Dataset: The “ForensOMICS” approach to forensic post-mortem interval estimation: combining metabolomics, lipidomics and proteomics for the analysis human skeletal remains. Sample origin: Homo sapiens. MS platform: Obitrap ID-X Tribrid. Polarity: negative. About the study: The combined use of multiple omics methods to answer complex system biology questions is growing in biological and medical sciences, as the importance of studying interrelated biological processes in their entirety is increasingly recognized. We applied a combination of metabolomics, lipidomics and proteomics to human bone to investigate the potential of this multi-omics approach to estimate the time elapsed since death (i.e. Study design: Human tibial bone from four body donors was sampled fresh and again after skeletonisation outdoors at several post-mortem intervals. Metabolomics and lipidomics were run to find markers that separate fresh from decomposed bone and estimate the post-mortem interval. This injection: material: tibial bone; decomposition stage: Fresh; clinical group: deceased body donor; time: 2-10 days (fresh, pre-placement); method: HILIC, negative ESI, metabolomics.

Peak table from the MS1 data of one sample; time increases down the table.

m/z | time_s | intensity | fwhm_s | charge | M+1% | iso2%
591.461 | 171 | 4.5e4 | 8 | - | - | -
819.559 | 171 | 4.5e4 | 16 | - | - | -
751.533 | 171 | 4.3e4 | 14 | - | - | -
745.491 | 171 | 4.3e4 | 7 | - | - | -
907.608 | 171 | 4.3e4 | 8 | - | - | -
357.162 | 171 | 4.2e4 | 5 | - | - | -
767.490 | 171 | 4.0e4 | 8 | 1 | 77 | -
713.440 | 171 | 3.9e4 | 5 | - | - | -
452.311 | 171 | 3.7e4 | 16 | - | - | -
725.517 | 171 | 3.7e4 | 10 | - | - | -
779.491 | 171 | 3.4e4 | 14 | - | - | -
409.289 | 171 | 3.4e4 | 9 | - | - | -
877.559 | 171 | 3.2e4 | 20 | - | - | -
749.518 | 171 | 3.2e4 | 13 | - | - | -
395.264 | 171 | 9.3e4 | 13 | - | - | -
544.384 | 171 | 8.5e4 | 6 | - | - | -
513.378 | 171 | 8.1e4 | 11 | 1 | 48 | -
1037.707 | 171 | 6.5e4 | 9 | 1 | 87 | -
537.320 | 171 | 6.1e4 | 9 | - | - | -
471.379 | 171 | 5.6e4 | 4 | - | - | -
874.586 | 171 | 5.2e4 | 3 | 1 | 73 | -
1051.687 | 171 | 4.8e4 | 9 | 1 | 86 | -
841.563 | 171 | 4.4e4 | 10 | - | - | -
1003.670 | 171 | 4.1e4 | 8 | - | - | -
655.439 | 171 | 3.5e4 | 6 | - | - | -
377.294 | 171 | 3.2e4 | 6 | - | - | -
825.570 | 172 | 1.7e5 | 8 | - | - | -
851.585 | 172 | 1.5e5 | 9 | 1 | 58 | -
717.468 | 172 | 1.2e5 | 8 | - | - | -
713.516 | 172 | 1.2e5 | 11 | 1 | 55 | -
727.607 | 172 | 1.2e5 | 6 | 1 | 46 | -
718.472 | 172 | 1.0e5 | 9 | 1 | 49 | -
548.295 | 172 | 9.3e4 | 6 | 1 | 31 | -
411.268 | 172 | 8.3e4 | 9 | - | - | -
590.279 | 172 | 8.0e4 | 5 | - | - | -
441.279 | 172 | 5.8e4 | 8 | - | - | -
721.449 | 172 | 5.7e4 | 9 | - | - | -
647.427 | 172 | 5.4e4 | 8 | - | - | -
520.848 | 172 | 5.4e4 | 22 | - | - | -
404.289 | 172 | 5.4e4 | 10 | - | - | -
625.260 | 172 | 5.3e4 | 9 | - | - | -
862.609 | 172 | 5.0e4 | 12 | - | - | -
753.547 | 172 | 4.7e4 | 8 | - | - | -
741.474 | 172 | 4.4e4 | 10 | - | - | -
739.459 | 172 | 4.3e4 | 10 | - | - | -
615.409 | 172 | 4.3e4 | 8 | - | - | -
683.153 | 172 | 4.1e4 | 6 | - | - | -
396.257 | 172 | 3.9e4 | 9 | - | - | -
1008.660 | 172 | 3.9e4 | 4 | - | - | -
1033.677 | 172 | 3.8e4 | 11 | - | - | -
724.501 | 172 | 3.6e4 | 5 | - | - | -
614.393 | 172 | 3.6e4 | 7 | - | - | -
639.411 | 172 | 3.5e4 | 4 | - | - | -
1026.669 | 172 | 3.5e4 | 6 | - | - | -
599.327 | 172 | 3.5e4 | 10 | - | - | -
894.640 | 172 | 3.5e4 | 8 | - | - | -
679.442 | 172 | 3.4e4 | 11 | - | - | -
833.575 | 172 | 1.2e5 | 11 | 1 | 50 | -
669.492 | 172 | 1.2e5 | 8 | 1 | 33 | -
705.492 | 172 | 9.1e4 | 6 | - | - | -
644.399 | 172 | 8.5e4 | 6 | - | - | -
618.384 | 172 | 7.6e4 | 9 | - | - | -
859.588 | 172 | 5.7e4 | 9 | 1 | 65 | -
467.301 | 172 | 4.8e4 | 10 | - | - | -
895.648 | 172 | 4.8e4 | 10 | - | - | -
400.146 | 172 | 4.7e4 | 3 | - | - | -
1022.719 | 172 | 3.2e4 | 9 | - | - | -
627.409 | 173 | 1.7e5 | 9 | 1 | 44 | -
716.457 | 173 | 1.2e5 | 8 | - | - | -
905.593 | 173 | 9.6e4 | 8 | 1 | 61 | -
675.387 | 173 | 8.5e4 | 27 | - | - | -
715.454 | 173 | 7.1e4 | 9 | - | - | -
617.380 | 173 | 6.8e4 | 5 | - | - | -
698.448 | 173 | 6.7e4 | 14 | - | - | -
379.177 | 173 | 6.2e4 | 5 | - | - | -
438.287 | 173 | 5.9e4 | 10 | - | - | -
1009.672 | 173 | 4.5e4 | 8 | - | - | -
740.459 | 173 | 4.1e4 | 13 | - | - | -
873.577 | 173 | 3.7e4 | 5 | - | - | -
714.442 | 173 | 3.5e4 | 8 | - | - | -
431.190 | 173 | 3.4e4 | 6 | - | - | -
684.269 | 173 | 3.2e4 | 5 | - | - | -
744.489 | 174 | 1.0e5 | 10 | - | - | -
772.483 | 174 | 9.7e4 | 12 | - | - | -
673.445 | 174 | 9.7e4 | 10 | 1 | 63 | -
742.473 | 174 | 8.8e4 | 10 | - | - | -
861.606 | 174 | 8.4e4 | 14 | - | - | -
570.398 | 174 | 7.3e4 | 8 | - | - | -
559.383 | 174 | 7.3e4 | 12 | - | - | -
618.351 | 174 | 5.8e4 | 10 | - | - | -
587.389 | 174 | 5.7e4 | 5 | - | - | -
722.450 | 174 | 5.2e4 | 12 | - | - | -
615.166 | 174 | 4.8e4 | 5 | - | - | -
696.510 | 174 | 4.8e4 | 17 | - | - | -
1027.681 | 174 | 4.7e4 | 10 | - | - | -
740.537 | 174 | 4.7e4 | 12 | - | - | -
1104.969 | 174 | 4.4e4 | 5 | - | - | -
671.429 | 174 | 4.3e4 | 9 | - | - | -
691.448 | 174 | 4.2e4 | 8 | - | - | -
463.325 | 174 | 4.2e4 | 14 | - | - | -
547.179 | 174 | 4.1e4 | 7 | - | - | -
732.440 | 174 | 4.0e4 | 13 | - | - | -
510.879 | 174 | 3.9e4 | 30 | - | - | -
766.475 | 174 | 3.9e4 | 7 | - | - | -
449.159 | 174 | 3.8e4 | 5 | - | - | -
549.354 | 174 | 3.7e4 | 7 | - | - | -
973.579 | 174 | 3.5e4 | 6 | - | - | -
896.572 | 174 | 3.5e4 | 6 | - | - | -
782.465 | 174 | 3.4e4 | 6 | - | - | -
726.480 | 174 | 9.0e4 | 18 | - | - | -
799.464 | 174 | 7.8e4 | 6 | 1 | 74 | -
586.357 | 174 | 4.6e4 | 10 | - | - | -
747.465 | 174 | 4.1e4 | 13 | - | - | -
724.463 | 175 | 6.5e4 | 18 | - | - | -
576.373 | 175 | 5.1e4 | 10 | - | - | -
360.266 | 175 | 8.6e4 | 5 | - | - | -
739.533 | 175 | 8.5e4 | 14 | - | - | -
477.357 | 176 | 4.0e4 | 7 | - | - | -
496.339 | 176 | 3.3e4 | 5 | - | - | -
825.479 | 176 | 7.8e4 | 7 | 1 | 68 | -
824.466 | 177 | 3.2e4 | 11 | - | - | -
797.448 | 178 | 4.1e4 | 9 | - | - | -
795.433 | 178 | 3.6e4 | 10 | - | - | -
839.457 | 178 | 3.6e4 | 6 | - | - | -
387.201 | 178 | 5.1e4 | 5 | - | - | -
577.445 | 178 | 3.4e4 | 6 | - | - | -
682.494 | 179 | 3.2e4 | 23 | - | - | -
645.128 | 179 | 4.5e4 | 5 | 1 | 52 | 67
672.147 | 179 | 3.3e4 | 4 | 1 | 64 | -
552.365 | 180 | 4.4e4 | 6 | - | - | -
473.304 | 180 | 3.8e4 | 11 | - | - | -
575.370 | 180 | 3.3e4 | 13 | - | - | -
537.378 | 181 | 4.5e4 | 9 | - | - | -
585.398 | 181 | 1.0e5 | 10 | 1 | 30 | -
823.462 | 181 | 5.2e4 | 11 | - | - | -
821.448 | 181 | 4.5e4 | 5 | - | - | -
467.336 | 181 | 4.0e4 | 6 | 1 | 35 | -
583.382 | 182 | 3.5e4 | 8 | - | - | -
719.508 | 182 | 3.4e4 | 19 | - | - | -
611.413 | 183 | 4.3e4 | 12 | - | - | -
587.414 | 183 | 3.4e4 | 7 | - | - | -
553.408 | 183 | 3.6e4 | 9 | - | - | -
834.545 | 185 | 4.5e4 | 9 | 1 | 82 | -
650.866 | 185 | 4.0e4 | 21 | - | - | -
763.533 | 185 | 6.1e4 | 20 | - | - | -
391.260 | 185 | 5.3e4 | 10 | - | - | -
626.388 | 185 | 4.2e4 | 9 | - | - | -
865.637 | 185 | 4.1e4 | 9 | 1 | 49 | -
791.564 | 186 | 1.7e5 | 13 | 1 | 54 | -
609.398 | 186 | 4.9e4 | 7 | 1 | 38 | -
368.290 | 186 | 3.8e4 | 6 | - | - | -
929.572 | 186 | 3.6e4 | 5 | - | - | -
805.173 | 187 | 3.7e4 | 6 | 1 | 63 | -
401.289 | 188 | 6.9e4 | 10 | 1 | 26 | -
789.549 | 188 | 6.9e4 | 20 | 1 | 49 | -
977.595 | 188 | 4.9e4 | 5 | 1 | 56 | -
655.420 | 188 | 4.6e4 | 5 | - | - | -
967.566 | 188 | 3.7e4 | 5 | 1 | 54 | -
369.299 | 190 | 7.2e4 | 6 | - | - | -
493.334 | 190 | 4.7e4 | 5 | - | - | -
465.339 | 190 | 4.3e4 | 8 | - | - | -
1055.716 | 190 | 3.4e4 | 31 | 1 | 59 | -
847.590 | 190 | 9.0e4 | 35 | - | - | -
873.606 | 190 | 8.7e4 | 16 | - | - | -
684.338 | 190 | 3.5e4 | 24 | 1 | 48 | -
412.121 | 191 | 6.0e4 | 21 | - | - | -
385.294 | 191 | 5.1e4 | 5 | - | - | -
559.383 | 191 | 4.8e4 | 8 | 1 | 43 | -
605.334 | 191 | 3.3e4 | 24 | - | - | -
781.578 | 192 | 5.8e4 | 30 | - | - | -
466.328 | 192 | 3.8e4 | 5 | - | - | -
543.388 | 192 | 6.5e4 | 6 | 1 | 37 | -
997.713 | 192 | 4.0e4 | 12 | 1 | 60 | -
560.347 | 193 | 4.4e4 | 14 | - | - | -
874.609 | 193 | 4.3e4 | 20 | - | - | -
491.248 | 193 | 3.4e4 | 28 | - | - | -
531.370 | 193 | 3.2e4 | 27 | - | - | -
815.564 | 193 | 4.4e4 | 14 | 1 | 72 | -
537.320 | 194 | 7.2e4 | 8 | - | - | -
521.383 | 195 | 1.2e5 | 6 | 1 | 38 | -
559.344 | 195 | 1.1e5 | 22 | - | - | -
445.258 | 195 | 1.0e5 | 23 | - | - | -
772.374 | 195 | 9.3e4 | 24 | 1 | 66 | -
731.329 | 195 | 4.9e4 | 12 | 1 | 43 | -
517.298 | 195 | 4.5e4 | 21 | - | - | -
579.424 | 195 | 3.3e4 | 5 | - | - | -
530.368 | 195 | 7.5e4 | 27 | - | - | -
726.385 | 195 | 5.2e4 | 15 | - | - | -
635.302 | 196 | 3.7e4 | 6 | - | - | -
521.325 | 196 | 7.5e4 | 8 | 1 | 35 | -
858.614 | 196 | 4.3e4 | 18 | - | - | -
826.609 | 197 | 3.6e4 | 15 | - | - | -
677.431 | 197 | 1.0e5 | 5 | 1 | 40 | 21
523.362 | 197 | 4.7e4 | 10 | 1 | 46 | -
829.580 | 197 | 4.2e4 | 7 | 1 | 62 | -
508.874 | 197 | 3.2e4 | 24 | - | - | -
832.599 | 198 | 6.1e4 | 38 | - | - | -
730.327 | 199 | 6.8e4 | 25 | - | - | -
799.464 | 199 | 5.0e4 | 3 | 1 | 61 | -
370.159 | 199 | 3.3e4 | 6 | - | - | -
